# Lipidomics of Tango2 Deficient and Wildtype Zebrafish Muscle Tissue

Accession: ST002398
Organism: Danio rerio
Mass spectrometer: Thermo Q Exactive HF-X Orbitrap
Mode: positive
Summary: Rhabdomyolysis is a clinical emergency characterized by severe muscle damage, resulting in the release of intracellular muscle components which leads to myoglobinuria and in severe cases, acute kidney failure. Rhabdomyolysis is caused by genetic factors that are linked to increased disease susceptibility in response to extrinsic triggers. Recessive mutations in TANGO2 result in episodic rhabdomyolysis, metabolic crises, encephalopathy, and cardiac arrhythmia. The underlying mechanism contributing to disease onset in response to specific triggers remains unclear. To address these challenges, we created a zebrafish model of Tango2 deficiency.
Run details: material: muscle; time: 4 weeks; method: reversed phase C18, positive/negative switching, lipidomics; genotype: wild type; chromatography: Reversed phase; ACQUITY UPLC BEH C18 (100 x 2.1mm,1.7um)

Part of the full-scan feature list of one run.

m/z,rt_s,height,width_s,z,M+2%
1847.7008,965,5.3e6,7,1,84
976.9243,965,4.8e6,8,-,-
647.6456,965,3.1e6,29,-,-
1011.9131,967,4.4e7,24,-,-
667.6141,967,1.1e7,112,1,19
1769.6514,967,1.0e7,7,1,-
1068.8895,967,5.1e6,16,1,-
1784.6471,967,4.7e6,8,1,-
1810.6690,967,3.4e6,8,1,96
869.8157,968,1.3e7,7,1,-
711.6284,968,9.0e6,16,1,-
815.6712,968,6.1e6,15,1,-
1775.6054,968,6.0e6,7,-,-
937.8659,968,6.0e6,7,-,-
294.1602,968,3.5e6,125,-,-
429.3730,968,3.4e6,68,-,-
889.8233,969,5.4e7,11,-,-
1060.9288,969,2.4e7,12,1,-
901.7622,969,1.8e7,7,1,-
1196.0780,969,4.5e6,8,1,-
1086.9432,969,4.0e6,35,1,-
989.8495,971,2.7e7,9,1,-
967.8699,971,2.4e7,11,-,-
666.6021,971,7.6e6,132,-,-
1070.9000,971,4.0e6,12,1,-
689.6444,972,5.4e7,9,1,13
1005.8230,972,1.1e7,9,1,30
892.7411,972,1.0e7,54,1,-
881.7598,972,9.1e6,24,-,-
1039.8678,972,7.5e6,9,1,40
1040.9244,972,6.9e6,12,1,-
1017.8800,972,6.9e6,11,-,-
866.7249,972,5.9e6,44,-,-
758.5702,972,5.7e6,45,-,-
782.5699,972,4.6e6,25,-,-
908.7778,972,4.2e6,20,-,-
918.7574,972,4.2e6,33,-,-
734.5696,972,4.1e6,25,-,-
788.6157,972,3.9e6,32,-,-
786.6014,972,3.6e6,56,-,-
